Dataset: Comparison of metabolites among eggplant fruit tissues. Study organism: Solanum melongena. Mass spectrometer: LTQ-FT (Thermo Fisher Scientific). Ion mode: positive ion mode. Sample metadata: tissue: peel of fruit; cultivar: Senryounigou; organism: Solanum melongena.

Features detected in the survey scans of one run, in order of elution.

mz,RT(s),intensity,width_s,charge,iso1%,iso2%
376.019,1633,1.9e3,20,-,-,-
497.309,1633,1.3e3,45,-,-,-
811.444,1633,1.2e3,80,-,-,-
796.433,1633,8.9e2,11,-,-,-
376.048,1635,2.0e3,546,-,-,-
1125.684,1635,1.5e3,74,-,-,-
500.250,1637,2.8e3,7,-,-,-
498.346,1637,1.7e3,38,-,-,-
483.328,1637,1.5e3,47,-,-,-
1140.704,1637,1.3e3,102,-,-,-
405.197,1637,1.2e3,38,-,-,-
377.045,1637,1.1e3,20,-,-,-
609.321,1637,9.5e2,27,-,-,-
663.258,1637,5.9e2,13,-,-,-
663.301,1639,3.0e3,13,1,67,-
561.354,1639,2.0e3,18,-,-,-
224.186,1639,1.5e3,45,-,-,-
1123.596,1639,1.3e3,36,-,-,-
663.314,1642,9.7e2,16,-,-,-
405.448,1644,7.6e2,39,-,-,-
1119.643,1646,1.3e3,92,-,-,-
248.170,1646,1.1e3,74,-,-,-
1121.732,1646,1.1e3,107,-,-,-
304.641,1648,1.7e3,41,-,-,-
496.351,1651,3.8e3,94,-,-,-
378.016,1651,2.2e3,18,-,-,-
198.185,1651,1.5e3,36,-,-,-
378.046,1651,1.4e3,74,-,-,-
496.358,1653,3.2e3,99,-,-,-
266.233,1653,1.8e3,27,-,-,-
470.358,1653,1.0e3,36,-,-,-
1118.597,1653,1.0e3,56,-,-,-
1118.632,1655,2.0e3,25,-,-,-
810.894,1655,1.4e3,250,-,-,-
376.019,1657,2.2e3,36,-,-,-
381.036,1657,2.1e3,52,-,-,-
796.499,1657,1.8e3,36,-,-,-
609.268,1657,1.6e3,23,-,-,-
1103.614,1657,1.1e3,25,-,-,-
379.039,1660,3.9e3,367,-,-,-
540.947,1660,3.3e3,84,-,-,-
497.360,1660,2.4e3,73,-,-,-
1123.704,1660,2.1e3,25,-,-,-
248.668,1660,1.4e3,60,-,-,-
379.030,1660,7.3e2,63,-,-,-
497.326,1662,3.2e3,76,-,-,-
1119.694,1662,3.0e3,61,1,37,-
236.184,1662,2.4e3,21,-,-,-
248.167,1662,2.1e3,14,-,-,-
496.373,1662,1.4e3,38,-,-,-
1123.733,1662,1.2e3,52,-,-,-
991.673,1662,1.1e3,21,-,-,-
559.353,1662,1.1e3,25,-,-,-
188.017,1662,1.0e3,47,-,-,-
391.289,1662,1.0e3,62,-,-,-
563.370,1664,2.6e3,18,-,-,-
796.388,1664,1.1e3,16,-,-,-
380.027,1664,1.0e3,50,-,-,-
496.287,1664,9.7e2,53,-,-,-
497.352,1667,3.2e3,83,-,-,-
378.016,1667,2.0e3,14,-,-,-
796.519,1667,1.2e3,28,-,-,-
376.053,1667,1.2e3,178,-,-,-
610.299,1667,1.2e3,185,-,-,-
647.307,1669,3.0e3,21,-,-,-
248.166,1669,2.1e3,68,-,-,-
796.432,1669,1.7e3,34,1,57,-
496.293,1669,1.1e3,78,-,-,-
665.335,1671,1.2e3,21,-,-,-
236.184,1673,1.9e3,11,-,-,-
496.297,1673,1.1e3,18,-,-,-
248.672,1673,1.1e3,49,-,-,-
1140.704,1673,1.0e3,11,-,-,-
1123.509,1673,8.4e2,14,-,-,-
1124.710,1676,1.9e3,18,-,-,-
1139.741,1676,1.5e3,138,1,62,-
785.479,1676,1.5e3,12,-,-,-
248.161,1676,9.7e2,25,-,-,-
1123.556,1676,7.5e2,26,-,-,-
810.481,1676,6.0e2,24,-,-,-
496.366,1678,2.3e3,92,-,-,-
377.041,1678,2.2e3,154,-,-,-
1104.709,1678,1.6e3,68,-,-,-
810.393,1678,1.5e3,62,-,-,-
482.314,1678,8.3e2,29,-,-,-
1101.784,1680,2.3e3,649,-,-,-
304.641,1680,1.3e3,14,-,-,-
482.300,1680,9.6e2,40,-,-,-
1103.790,1680,9.3e2,22,-,-,-
198.186,1680,8.2e2,11,-,-,-
610.246,1683,1.0e3,15,-,-,-
378.016,1685,2.5e3,22,-,-,-
249.206,1685,1.9e3,43,-,-,-
304.638,1685,1.2e3,109,-,-,-
497.309,1685,9.6e2,36,-,-,-
248.162,1685,7.6e2,24,-,-,-
1119.696,1687,2.4e3,31,-,-,-
482.333,1687,1.2e3,118,-,-,-
405.197,1687,1.2e3,53,-,-,-
1139.568,1687,1.1e3,36,1,98,-
